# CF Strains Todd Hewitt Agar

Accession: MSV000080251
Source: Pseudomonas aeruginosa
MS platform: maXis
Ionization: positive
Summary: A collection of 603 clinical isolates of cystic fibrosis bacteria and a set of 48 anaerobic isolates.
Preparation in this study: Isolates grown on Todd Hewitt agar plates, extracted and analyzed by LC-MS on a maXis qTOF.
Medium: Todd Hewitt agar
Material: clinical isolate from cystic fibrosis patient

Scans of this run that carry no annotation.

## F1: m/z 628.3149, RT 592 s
ProductMz | Relative intensity
---: | ---:
146.0937 | 75
154.0259 | 70
154.8348 | 69
162.0460 | 74
191.1551 | 69
441.2205 | 118
497.2785 | 1000
498.2803 | 373
499.2852 | 93
628.3159 | 122

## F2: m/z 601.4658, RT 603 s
ProductMz | Relative intensity
---: | ---:
207.9111 | 134
344.9850 | 100
352.2414 | 104
449.2070 | 94
525.3928 | 97
544.5799 | 95
582.3446 | 99
599.3779 | 105
599.4537 | 156
601.4658 | 1000

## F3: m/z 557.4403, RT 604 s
ProductMz | Relative intensity
---: | ---:
146.9172 | 125
167.0369 | 117
175.9421 | 119
191.9015 | 125
229.9623 | 117
342.7718 | 254
360.0710 | 123
409.3752 | 119
515.3162 | 175
557.4413 | 1000

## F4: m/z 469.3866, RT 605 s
ProductMz | Relative intensity
---: | ---:
175.0282 | 107
184.8865 | 92
192.0199 | 115
199.1508 | 152
229.9955 | 92
284.8105 | 111
349.2553 | 122
429.3256 | 98
430.2982 | 96
469.3843 | 1000

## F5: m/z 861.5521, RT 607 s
ProductMz | Relative intensity
---: | ---:
415.1717 | 1000
471.2386 | 872
472.2409 | 271
527.2997 | 853
528.3049 | 339
563.2233 | 549
581.2382 | 310
583.3571 | 261
619.2950 | 335
675.3475 | 275

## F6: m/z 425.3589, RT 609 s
ProductMz | Relative intensity
---: | ---:
80.9563 | 83
91.1041 | 75
119.0902 | 71
144.1421 | 80
181.0487 | 63
309.1841 | 65
324.3368 | 73
403.2070 | 63
423.1800 | 66
425.3578 | 1000

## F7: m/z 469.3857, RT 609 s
ProductMz | Relative intensity
---: | ---:
121.0988 | 42
161.1313 | 44
242.9534 | 47
252.0434 | 39
292.1266 | 40
411.0609 | 63
454.3688 | 41
466.2899 | 39
466.3598 | 56
469.3857 | 1000

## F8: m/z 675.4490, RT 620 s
ProductMz | Relative intensity
---: | ---:
157.1206 | 457
200.1167 | 179
206.1410 | 263
229.1396 | 179
289.1953 | 167
308.8107 | 162
488.3420 | 160
673.5075 | 216
673.5659 | 228
675.4476 | 1000

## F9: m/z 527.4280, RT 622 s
ProductMz | Relative intensity
---: | ---:
157.0818 | 85
184.8896 | 157
190.9300 | 105
193.0648 | 100
282.8141 | 84
324.8065 | 97
405.2496 | 85
508.5948 | 85
525.4042 | 107
527.4249 | 1000

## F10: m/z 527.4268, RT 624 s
ProductMz | Relative intensity
---: | ---:
89.0064 | 149
115.0829 | 157
158.9609 | 135
161.1338 | 133
269.2437 | 130
284.2668 | 126
286.8401 | 120
524.3555 | 116
525.4074 | 197
527.4283 | 1000

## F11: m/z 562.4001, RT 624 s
ProductMz | Relative intensity
---: | ---:
251.0469 | 294
281.2929 | 139
307.1105 | 190
310.3069 | 141
363.1703 | 1000
364.1731 | 185
419.2311 | 192
559.3783 | 128
559.5111 | 147
560.5189 | 151

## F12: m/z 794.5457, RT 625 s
ProductMz | Relative intensity
---: | ---:
115.0806 | 173
220.7817 | 165
227.7838 | 160
266.1729 | 158
276.1668 | 186
607.3959 | 245
629.3859 | 171
663.4531 | 1000
664.4563 | 540
665.4615 | 460

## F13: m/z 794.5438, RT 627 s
ProductMz | Relative intensity
---: | ---:
110.0614 | 153
132.1066 | 127
186.1236 | 141
190.9076 | 139
261.1659 | 135
274.2812 | 133
607.3890 | 218
608.3959 | 192
663.4544 | 1000
664.4521 | 247

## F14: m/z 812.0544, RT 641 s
ProductMz | Relative intensity
---: | ---:
87.0425 | 429
171.0115 | 300
179.1202 | 275
200.1206 | 767
203.1300 | 504
229.1401 | 1000
258.1653 | 663
262.2346 | 288
287.1816 | 562
621.3984 | 333

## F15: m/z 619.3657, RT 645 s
ProductMz | Relative intensity
---: | ---:
163.0488 | 158
227.0214 | 164
230.1230 | 140
257.9017 | 169
371.2435 | 160
385.1934 | 153
573.3571 | 160
616.6125 | 189
617.4432 | 187
619.3618 | 1000

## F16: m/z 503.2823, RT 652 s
ProductMz | Relative intensity
---: | ---:
95.0879 | 122
135.0006 | 130
176.0644 | 124
182.8968 | 128
199.1337 | 130
216.9222 | 124
411.2834 | 147
443.3268 | 130
457.2698 | 163
503.2786 | 1000

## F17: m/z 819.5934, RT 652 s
ProductMz | Relative intensity
---: | ---:
288.1956 | 188
293.1916 | 151
322.2464 | 179
323.1571 | 151
438.2641 | 162
765.1810 | 155
816.5544 | 222
816.6212 | 181
817.5889 | 562
819.5895 | 1000

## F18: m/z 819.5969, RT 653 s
ProductMz | Relative intensity
---: | ---:
149.0428 | 131
203.1259 | 139
362.3148 | 135
379.1867 | 135
438.8930 | 135
707.4595 | 141
815.5182 | 167
816.0239 | 149
817.5766 | 751
819.5912 | 1000

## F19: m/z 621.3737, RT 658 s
ProductMz | Relative intensity
---: | ---:
141.0813 | 185
152.0099 | 164
263.1913 | 169
274.1971 | 202
313.1777 | 822
553.3869 | 1000
554.3949 | 188
573.3577 | 226
619.3616 | 855
619.4330 | 470

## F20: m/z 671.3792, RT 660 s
ProductMz | Relative intensity
---: | ---:
163.0548 | 176
176.0657 | 266
216.9337 | 180
370.2312 | 185
601.3922 | 166
647.4133 | 185
668.5236 | 171
669.4288 | 243
669.5931 | 166
671.3823 | 1000

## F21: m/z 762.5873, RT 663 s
ProductMz | Relative intensity
---: | ---:
124.0880 | 153
157.1218 | 261
186.1317 | 151
206.1344 | 162
393.2780 | 167
492.3371 | 227
494.3427 | 227
569.3610 | 203
650.4642 | 360
762.5899 | 1000

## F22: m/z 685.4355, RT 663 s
ProductMz | Relative intensity
---: | ---:
107.9671 | 146
179.0644 | 142
313.1683 | 138
361.1349 | 146
371.1198 | 162
553.3994 | 203
567.8508 | 157
683.4396 | 146
683.5919 | 186
685.4384 | 1000

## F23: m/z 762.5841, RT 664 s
ProductMz | Relative intensity
---: | ---:
158.9630 | 193
175.1325 | 208
240.1647 | 177
365.7723 | 126
448.3458 | 170
494.3503 | 165
606.4700 | 231
650.4576 | 238
760.5704 | 208
762.5833 | 1000

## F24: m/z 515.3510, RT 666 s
ProductMz | Relative intensity
---: | ---:
137.1286 | 151
176.0620 | 353
252.8722 | 170
259.1169 | 170
315.1894 | 149
396.2068 | 149
397.3432 | 172
473.3767 | 204
513.4103 | 236
515.3469 | 1000

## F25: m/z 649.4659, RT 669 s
ProductMz | Relative intensity
---: | ---:
137.0945 | 154
175.0370 | 202
193.0708 | 154
200.9728 | 166
211.0579 | 229
213.0724 | 202
269.8189 | 156
315.0995 | 179
647.4474 | 693
649.4675 | 1000

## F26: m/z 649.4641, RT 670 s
ProductMz | Relative intensity
---: | ---:
81.0691 | 134
213.0732 | 433
391.1166 | 136
535.3287 | 161
537.3428 | 274
589.4510 | 167
646.9263 | 132
647.4394 | 592
647.5247 | 142
649.4647 | 1000

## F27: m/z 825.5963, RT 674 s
ProductMz | Relative intensity
---: | ---:
216.9236 | 252
226.9539 | 227
471.4254 | 141
477.3199 | 1000
477.4403 | 135
478.3157 | 220
479.3164 | 145
534.3922 | 143
822.6001 | 259
823.5165 | 177

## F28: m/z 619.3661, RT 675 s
ProductMz | Relative intensity
---: | ---:
118.9708 | 198
118.9903 | 127
135.0002 | 138
136.0068 | 123
375.2625 | 138
395.0056 | 150
524.4201 | 130
615.5435 | 125
616.5875 | 146
619.3635 | 1000

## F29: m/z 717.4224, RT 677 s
ProductMz | Relative intensity
---: | ---:
151.1107 | 140
193.1556 | 186
204.9111 | 115
441.2153 | 157
455.1920 | 114
497.2773 | 1000
498.2861 | 367
499.2772 | 112
577.5205 | 207
717.4142 | 364

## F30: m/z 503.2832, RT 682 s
ProductMz | Relative intensity
---: | ---:
122.0721 | 141
162.0499 | 133
176.0657 | 204
253.8773 | 166
331.9460 | 148
371.2801 | 133
377.9404 | 137
457.2890 | 480
501.3401 | 158
503.2813 | 1000

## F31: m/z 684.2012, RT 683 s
ProductMz | Relative intensity
---: | ---:
149.0457 | 501
221.0816 | 410
239.0959 | 536
299.0630 | 285
355.0659 | 862
356.0718 | 270
359.0273 | 1000
360.0275 | 344
429.0872 | 747
431.0863 | 251

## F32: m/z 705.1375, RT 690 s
ProductMz | Relative intensity
---: | ---:
175.1360 | 145
206.1554 | 158
229.1393 | 158
244.1676 | 171
260.1674 | 229
618.1598 | 149
623.7626 | 141
701.4160 | 203
702.4352 | 160
705.1299 | 1000

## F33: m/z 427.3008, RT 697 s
ProductMz | Relative intensity
---: | ---:
135.0024 | 142
158.9643 | 230
205.2128 | 153
226.9521 | 239
242.8650 | 149
301.1684 | 136
315.1051 | 158
371.1644 | 243
425.2842 | 304
427.3028 | 1000

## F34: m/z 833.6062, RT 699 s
ProductMz | Relative intensity
---: | ---:
176.0711 | 216
226.9530 | 199
281.0473 | 300
355.0614 | 308
356.7303 | 190
426.0625 | 196
430.9182 | 239
830.6183 | 205
831.5894 | 1000
833.6068 | 441

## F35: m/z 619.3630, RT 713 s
ProductMz | Relative intensity
---: | ---:
90.9744 | 220
91.0566 | 214
106.9633 | 223
177.0665 | 226
228.9526 | 203
491.3172 | 203
515.3154 | 214
616.5704 | 241
617.4563 | 290
619.3680 | 1000

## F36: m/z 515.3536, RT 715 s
ProductMz | Relative intensity
---: | ---:
123.9417 | 135
139.0704 | 131
158.9618 | 193
176.0617 | 160
258.1490 | 133
313.1221 | 131
400.2704 | 137
427.3903 | 137
513.4121 | 245
515.3549 | 1000

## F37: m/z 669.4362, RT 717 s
ProductMz | Relative intensity
---: | ---:
158.9643 | 242
162.0484 | 124
226.9495 | 248
233.0161 | 128
349.3540 | 122
354.8486 | 144
647.4277 | 126
667.4426 | 126
667.5414 | 122
669.4366 | 1000

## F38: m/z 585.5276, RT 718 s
ProductMz | Relative intensity
---: | ---:
226.9485 | 279
228.9554 | 141
243.9409 | 160
312.0392 | 212
362.2000 | 129
418.2458 | 140
474.3100 | 486
475.3148 | 169
530.3802 | 155
585.5287 | 1000

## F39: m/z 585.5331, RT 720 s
ProductMz | Relative intensity
---: | ---:
131.0867 | 118
158.9614 | 167
215.9825 | 123
226.9474 | 125
418.2542 | 190
474.3087 | 401
475.3107 | 197
530.3782 | 200
531.3770 | 127
585.5321 | 1000

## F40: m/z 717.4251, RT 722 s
ProductMz | Relative intensity
---: | ---:
137.0996 | 109
193.1623 | 100
216.9302 | 112
441.2101 | 102
497.2791 | 1000
498.2846 | 205
577.5230 | 92
578.5125 | 104
715.4851 | 83
717.4187 | 190

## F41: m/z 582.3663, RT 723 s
ProductMz | Relative intensity
---: | ---:
115.9889 | 437
174.9435 | 535
176.0685 | 704
180.0817 | 549
226.9497 | 1000
252.8772 | 472
281.2933 | 542
545.0278 | 486
580.6261 | 444
582.3622 | 768

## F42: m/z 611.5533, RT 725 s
ProductMz | Relative intensity
---: | ---:
107.9739 | 93
162.9950 | 95
200.9539 | 99
226.9524 | 103
287.2024 | 88
563.5416 | 92
564.5611 | 107
576.9094 | 88
609.3486 | 88
611.5511 | 1000

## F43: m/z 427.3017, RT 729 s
ProductMz | Relative intensity
---: | ---:
126.9339 | 139
158.9631 | 223
162.0509 | 188
176.0361 | 137
226.9476 | 172
231.9884 | 141
371.1610 | 192
385.2793 | 143
425.2934 | 152
427.3032 | 1000

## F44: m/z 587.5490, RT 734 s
ProductMz | Relative intensity
---: | ---:
87.0409 | 162
98.9175 | 174
226.9515 | 300
243.9393 | 167
291.2379 | 152
302.2339 | 152
399.9853 | 197
459.2479 | 197
585.5326 | 578
587.5491 | 1000

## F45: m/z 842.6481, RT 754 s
ProductMz | Relative intensity
---: | ---:
85.0657 | 100
204.8491 | 113
229.1335 | 94
477.3403 | 126
616.3935 | 88
734.5663 | 90
824.3635 | 93
839.6276 | 97
840.6345 | 268
842.6454 | 1000

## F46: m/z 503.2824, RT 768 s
ProductMz | Relative intensity
---: | ---:
143.0175 | 339
161.0125 | 365
162.0469 | 441
184.8843 | 543
190.9681 | 430
249.1509 | 349
338.3360 | 312
457.2709 | 715
501.3385 | 387
503.2797 | 1000

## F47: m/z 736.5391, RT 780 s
ProductMz | Relative intensity
---: | ---:
120.9675 | 466
242.8901 | 428
247.1219 | 384
256.9525 | 377
347.2691 | 365
362.9421 | 365
495.2640 | 377
527.2375 | 396
663.4560 | 1000
734.5262 | 478

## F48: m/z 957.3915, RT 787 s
ProductMz | Relative intensity
---: | ---:
115.0791 | 94
158.9631 | 121
226.9504 | 1000
252.8777 | 91
288.1895 | 79
293.1650 | 87
294.9344 | 151
582.7910 | 95
685.4364 | 223
687.4348 | 122

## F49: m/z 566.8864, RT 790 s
ProductMz | Relative intensity
---: | ---:
90.9769 | 506
91.9845 | 118
107.9688 | 118
158.9609 | 500
176.0598 | 118
226.9491 | 1000
299.3048 | 122
310.3100 | 139
318.9064 | 124
362.9318 | 111
